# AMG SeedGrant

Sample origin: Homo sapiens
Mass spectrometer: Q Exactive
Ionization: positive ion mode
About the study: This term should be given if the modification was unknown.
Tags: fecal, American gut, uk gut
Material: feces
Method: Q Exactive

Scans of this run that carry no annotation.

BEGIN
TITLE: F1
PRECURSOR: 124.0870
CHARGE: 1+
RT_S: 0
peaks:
124.0871 [100]
94.4526 [2]
83.0565 [15]
82.0531 [12]
81.1602 [1]
78.8226 [1]
END

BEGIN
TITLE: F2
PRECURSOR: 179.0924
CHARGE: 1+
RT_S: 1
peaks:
179.0926 [18]
161.0824 [3]
137.0822 [100]
120.0557 [3]
95.0608 [16]
END

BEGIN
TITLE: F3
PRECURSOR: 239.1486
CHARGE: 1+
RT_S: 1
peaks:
239.1489 [20]
197.1030 [2]
195.1232 [3]
179.0938 [3]
177.1118 [4]
151.0962 [7]
133.0860 [57]
109.1018 [2]
89.0602 [100]
END

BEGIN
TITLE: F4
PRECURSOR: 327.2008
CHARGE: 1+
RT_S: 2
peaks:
327.2007 [52]
193.1546 [4]
177.1115 [32]
133.0860 [100]
89.0602 [96]
END

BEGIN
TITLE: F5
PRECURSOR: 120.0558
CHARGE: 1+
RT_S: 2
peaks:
120.0557 [100]
96.0064 [1]
93.0451 [32]
92.0578 [1]
79.0297 [46]
END

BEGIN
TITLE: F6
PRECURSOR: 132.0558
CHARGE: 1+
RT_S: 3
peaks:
132.0556 [18]
105.0451 [13]
91.0295 [100]
80.0501 [7]
END

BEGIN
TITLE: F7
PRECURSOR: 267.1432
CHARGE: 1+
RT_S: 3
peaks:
239.1487 [48]
195.1225 [4]
177.1118 [18]
159.0765 [3]
151.0963 [4]
133.0859 [74]
89.0602 [100]
END

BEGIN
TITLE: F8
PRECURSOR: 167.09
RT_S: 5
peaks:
167.0926 [18]
149.0233 [19]
125.0823 [100]
107.0863 [2]
END

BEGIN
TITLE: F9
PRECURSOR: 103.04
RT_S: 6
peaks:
103.0393 [100]
98.5343 [8]
93.6111 [5]
86.6726 [5]
85.0290 [13]
84.6356 [5]
82.4730 [5]
75.7338 [5]
END

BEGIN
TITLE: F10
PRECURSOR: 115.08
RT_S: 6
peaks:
97.1015 [11]
97.0652 [100]
87.0558 [14]
87.0447 [9]
END

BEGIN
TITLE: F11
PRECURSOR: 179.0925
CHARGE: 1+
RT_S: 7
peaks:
179.0927 [17]
161.0823 [4]
137.0822 [100]
120.0556 [2]
95.0608 [17]
END

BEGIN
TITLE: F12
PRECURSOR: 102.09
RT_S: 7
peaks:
102.0917 [16]
100.0062 [16]
99.0063 [13]
97.0289 [3]
97.0080 [6]
91.0011 [29]
90.0012 [22]
88.0236 [59]
79.0184 [100]
77.9414 [4]
END

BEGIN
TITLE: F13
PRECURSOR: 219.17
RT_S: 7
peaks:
219.1740 [100]
208.8831 [22]
190.9526 [24]
172.9542 [43]
172.9399 [14]
155.9748 [6]
154.9421 [8]
141.0002 [6]
131.9741 [7]
99.0177 [5]
94.8552 [5]
87.0444 [56]
84.9603 [6]
END

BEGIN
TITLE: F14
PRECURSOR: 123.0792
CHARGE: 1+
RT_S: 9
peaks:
123.0796 [4]
100.0247 [4]
95.0496 [4]
90.9483 [2]
88.0237 [38]
82.0531 [100]
79.0185 [63]
END

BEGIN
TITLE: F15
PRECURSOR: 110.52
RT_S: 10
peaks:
106.0152 [2]
97.0099 [27]
96.0097 [15]
90.9482 [3]
88.0047 [32]
87.0045 [100]
77.9992 [4]
END

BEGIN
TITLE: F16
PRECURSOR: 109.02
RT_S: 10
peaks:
98.0077 [3]
97.0099 [6]
95.0121 [11]
89.0024 [4]
88.9529 [2]
88.0048 [5]
86.0069 [100]
84.0035 [2]
77.0016 [6]
END

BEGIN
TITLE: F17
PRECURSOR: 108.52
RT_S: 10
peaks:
97.0099 [18]
95.0121 [15]
94.0126 [2]
88.9529 [5]
88.0047 [23]
86.0069 [100]
85.0073 [10]
77.0016 [7]
END

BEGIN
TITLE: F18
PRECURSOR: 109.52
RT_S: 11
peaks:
96.0097 [19]
90.9482 [2]
87.0045 [100]
86.0069 [6]
77.9991 [5]
END

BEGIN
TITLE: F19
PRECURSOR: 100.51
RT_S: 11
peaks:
98.0076 [73]
97.0098 [3]
89.0024 [100]
88.0046 [4]
76.9337 [4]
END

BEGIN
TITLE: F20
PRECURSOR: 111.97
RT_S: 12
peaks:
111.9685 [15]
107.0129 [7]
106.9632 [7]
98.0076 [84]
97.0102 [6]
89.0024 [100]
88.9528 [39]
88.0046 [10]
END

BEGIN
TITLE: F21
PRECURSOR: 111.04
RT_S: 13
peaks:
106.0149 [6]
97.0099 [76]
88.0047 [100]
87.0045 [12]
79.0183 [6]
END

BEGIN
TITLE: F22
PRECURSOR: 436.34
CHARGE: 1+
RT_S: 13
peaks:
391.2860 [10]
167.0336 [26]
149.0234 [100]
113.1327 [4]
85.8737 [4]
END

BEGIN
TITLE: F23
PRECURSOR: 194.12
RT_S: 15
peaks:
194.1174 [100]
188.9240 [12]
170.9729 [39]
170.9139 [3]
152.9632 [1]
142.9779 [9]
141.9706 [9]
135.0439 [18]
131.9738 [1]
118.9546 [2]
113.9641 [2]
107.0493 [1]
82.9338 [1]
77.9943 [1]
END

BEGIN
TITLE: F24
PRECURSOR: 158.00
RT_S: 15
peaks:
158.0034 [4]
129.9790 [15]
125.0026 [100]
111.9686 [32]
106.9922 [47]
102.0921 [5]
97.0080 [27]
78.9979 [4]
END

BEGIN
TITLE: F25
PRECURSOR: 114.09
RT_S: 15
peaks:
114.0915 [40]
108.9585 [16]
90.9481 [100]
79.0548 [2]
END

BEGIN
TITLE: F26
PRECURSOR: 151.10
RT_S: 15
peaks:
151.0974 [6]
145.9827 [5]
141.9511 [4]
131.9747 [5]
130.9659 [4]
128.0191 [28]
127.9712 [4]
123.9645 [13]
117.9665 [8]
113.9641 [4]
107.0855 [5]
105.0040 [5]
100.0248 [7]
89.0601 [100]
END

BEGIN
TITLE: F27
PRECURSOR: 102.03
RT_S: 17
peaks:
99.0066 [14]
97.0292 [3]
97.0079 [89]
91.0013 [7]
90.0011 [16]
88.0237 [59]
85.0289 [3]
84.0810 [4]
79.0184 [100]
78.9976 [14]
END

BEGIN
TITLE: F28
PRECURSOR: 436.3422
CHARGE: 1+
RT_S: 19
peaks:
339.6512 [5]
279.1589 [10]
203.1708 [5]
167.0335 [22]
149.0234 [100]
130.1264 [5]
99.8997 [5]
END

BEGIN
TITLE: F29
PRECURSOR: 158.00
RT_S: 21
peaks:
158.0029 [4]
139.9632 [3]
129.9787 [14]
125.0026 [100]
111.9686 [34]
106.9922 [50]
102.0916 [6]
97.0079 [24]
88.9530 [3]
78.9976 [5]
END

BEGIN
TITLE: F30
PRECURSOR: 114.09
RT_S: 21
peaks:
114.0915 [51]
108.9585 [19]
96.0810 [2]
90.9481 [100]
79.0548 [3]
END

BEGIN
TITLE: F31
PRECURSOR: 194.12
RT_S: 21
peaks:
194.1174 [100]
188.9247 [9]
170.9729 [48]
170.9141 [1]
156.9571 [2]
142.9779 [13]
141.9701 [10]
135.0439 [21]
113.9641 [1]
107.0495 [1]
82.9337 [2]
END

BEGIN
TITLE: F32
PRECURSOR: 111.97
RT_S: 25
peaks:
111.9684 [25]
106.9632 [23]
98.0076 [54]
97.0107 [3]
89.0024 [73]
88.9528 [100]
88.0049 [3]
END

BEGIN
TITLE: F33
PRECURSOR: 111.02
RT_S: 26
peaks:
106.0150 [7]
97.0099 [73]
96.0098 [2]
88.0047 [100]
87.0046 [15]
83.0496 [4]
79.0183 [12]
END

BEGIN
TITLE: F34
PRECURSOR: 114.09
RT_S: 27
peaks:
114.0916 [83]
108.9585 [18]
96.0810 [4]
90.9482 [100]
79.0547 [4]
END

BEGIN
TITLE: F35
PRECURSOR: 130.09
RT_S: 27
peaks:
130.0863 [58]
113.9640 [7]
97.0080 [4]
96.0096 [3]
87.0045 [19]
84.0813 [100]
84.0449 [4]
77.9994 [2]
END

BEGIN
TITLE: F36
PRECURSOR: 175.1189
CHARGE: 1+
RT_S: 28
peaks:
175.1189 [100]
158.0923 [18]
157.1083 [4]
130.0974 [15]
130.0865 [3]
116.0708 [41]
115.0867 [1]
114.1030 [2]
112.0872 [4]
84.0813 [2]
END

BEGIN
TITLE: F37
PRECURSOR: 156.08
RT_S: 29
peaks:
156.0766 [29]
130.0630 [3]
110.0715 [100]
95.0608 [5]
83.0610 [3]
END

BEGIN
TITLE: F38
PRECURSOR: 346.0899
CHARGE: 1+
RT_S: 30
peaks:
346.0880 [100]
278.0851 [2]
277.9687 [1]
277.9325 [2]
261.9274 [14]
235.0553 [2]
220.0647 [1]
212.8419 [1]
210.0153 [5]
209.9950 [1]
199.9902 [2]
198.8654 [2]
193.9984 [10]
180.8937 [6]
END

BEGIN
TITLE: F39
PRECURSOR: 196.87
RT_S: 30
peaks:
196.8668 [100]
180.0743 [22]
179.0903 [67]
162.0639 [7]
138.0525 [31]
137.0684 [22]
112.8959 [7]
END

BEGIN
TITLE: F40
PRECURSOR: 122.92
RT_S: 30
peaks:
118.0352 [38]
100.0247 [100]
95.0609 [3]
95.0500 [9]
94.9303 [7]
88.0238 [3]
84.0813 [14]
82.0143 [21]
79.0189 [7]
END

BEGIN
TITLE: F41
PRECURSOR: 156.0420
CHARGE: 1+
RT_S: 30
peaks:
156.0420 [87]
130.0630 [8]
110.0716 [100]
95.0608 [6]
83.0609 [3]
END

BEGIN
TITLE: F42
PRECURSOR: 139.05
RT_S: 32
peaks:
139.0501 [100]
121.0398 [59]
97.0400 [1]
95.0608 [11]
93.0451 [8]
END

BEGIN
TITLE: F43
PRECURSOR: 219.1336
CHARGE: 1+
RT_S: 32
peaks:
219.1333 [100]
201.1230 [39]
201.0869 [39]
173.1283 [54]
159.0501 [13]
155.1175 [13]
148.0603 [39]
130.0862 [20]
120.0657 [35]
118.0864 [42]
90.0554 [30]
86.0969 [88]
84.0812 [21]
84.0449 [18]
END

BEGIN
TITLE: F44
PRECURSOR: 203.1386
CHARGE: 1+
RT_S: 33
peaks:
203.1367 [25]
185.1280 [3]
185.0916 [6]
144.1018 [3]
143.1178 [4]
140.1069 [3]
130.0863 [4]
129.1022 [8]
116.0708 [33]
114.0665 [4]
100.0761 [11]
86.0969 [100]
84.0812 [9]
84.0449 [6]
END

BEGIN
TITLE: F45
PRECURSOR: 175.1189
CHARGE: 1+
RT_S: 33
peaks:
175.1189 [100]
158.0924 [19]
157.1082 [4]
157.0602 [2]
130.0974 [15]
129.1023 [3]
129.0658 [1]
118.0867 [2]
116.0708 [44]
115.0868 [2]
114.1028 [1]
112.0873 [4]
112.0761 [4]
84.0814 [2]
END

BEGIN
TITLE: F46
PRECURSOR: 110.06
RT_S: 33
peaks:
110.0603 [100]
105.0036 [22]
100.0247 [14]
86.9932 [13]
82.0656 [2]
82.0143 [4]
END

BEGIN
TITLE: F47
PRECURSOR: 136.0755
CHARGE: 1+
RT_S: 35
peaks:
136.0756 [100]
131.0189 [5]
128.0193 [3]
119.0492 [39]
118.0652 [3]
116.0708 [1]
95.0608 [2]
91.0547 [55]
84.9600 [4]
80.0499 [4]
END

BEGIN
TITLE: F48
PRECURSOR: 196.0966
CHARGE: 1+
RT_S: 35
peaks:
196.0966 [100]
178.0858 [2]
172.9525 [2]
150.0912 [3]
130.0865 [2]
129.1024 [2]
111.0443 [2]
110.0604 [2]
101.0601 [5]
96.0448 [10]
86.0971 [2]
84.0812 [3]
84.0449 [3]
81.0340 [3]
END

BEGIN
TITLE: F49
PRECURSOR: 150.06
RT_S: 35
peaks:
150.0582 [15]
133.0318 [73]
105.9633 [3]
104.0532 [100]
102.0553 [26]
87.0268 [8]
85.0288 [2]
84.0449 [4]
END

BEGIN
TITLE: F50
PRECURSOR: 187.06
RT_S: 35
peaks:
187.0576 [68]
169.0970 [4]
151.0867 [2]
141.1019 [2]
116.0708 [100]
86.0968 [2]
84.0813 [5]
84.0449 [4]
END

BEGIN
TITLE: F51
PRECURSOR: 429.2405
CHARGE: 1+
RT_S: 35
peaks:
429.2415 [100]
411.0591 [3]
318.0127 [3]
148.0700 [3]
88.0773 [3]
END

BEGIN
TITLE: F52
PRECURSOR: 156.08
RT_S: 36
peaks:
156.0763 [29]
138.0748 [3]
130.0627 [3]
110.0716 [100]
95.0609 [6]
85.0765 [2]
83.0608 [3]
END

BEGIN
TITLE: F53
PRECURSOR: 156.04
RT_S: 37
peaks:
156.0420 [32]
138.0747 [2]
130.0630 [2]
110.0716 [100]
95.0608 [6]
85.0766 [3]
83.0608 [3]
END

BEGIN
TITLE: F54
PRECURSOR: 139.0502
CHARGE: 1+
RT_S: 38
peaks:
139.0502 [100]
121.0398 [58]
95.0608 [11]
93.0452 [8]
END

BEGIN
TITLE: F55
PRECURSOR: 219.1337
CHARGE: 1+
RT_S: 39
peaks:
219.1336 [77]
201.1231 [26]
201.0871 [26]
191.0222 [9]
173.1284 [43]
155.1174 [9]
148.0604 [26]
130.0863 [14]
120.0657 [28]
118.0865 [26]
90.0554 [23]
86.0969 [100]
84.0813 [16]
84.0450 [12]
END

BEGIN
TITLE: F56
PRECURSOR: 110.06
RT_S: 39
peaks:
110.0603 [100]
105.0036 [96]
100.0247 [59]
86.9932 [53]
82.0657 [2]
82.0143 [16]
END

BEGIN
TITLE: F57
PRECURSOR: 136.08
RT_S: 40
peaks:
119.0493 [69]
118.0651 [5]
109.0650 [2]
107.0495 [3]
91.0547 [100]
END

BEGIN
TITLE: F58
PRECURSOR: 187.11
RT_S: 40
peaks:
187.1073 [29]
177.0070 [4]
158.9962 [4]
144.0762 [3]
116.0708 [100]
115.0505 [4]
84.0812 [3]
84.0450 [3]
END

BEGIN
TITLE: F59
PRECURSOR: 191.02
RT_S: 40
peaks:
191.0226 [18]
181.0382 [28]
173.0904 [3]
163.0276 [100]
145.0399 [2]
145.0170 [10]
137.0119 [9]
134.0446 [3]
131.0535 [2]
130.0495 [2]
120.0657 [5]
119.0017 [20]
105.9633 [3]
100.9913 [7]
END

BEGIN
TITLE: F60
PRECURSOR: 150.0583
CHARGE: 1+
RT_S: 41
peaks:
150.0582 [16]
133.0318 [76]
104.0532 [100]
102.0553 [27]
87.0268 [8]
84.0449 [2]
END
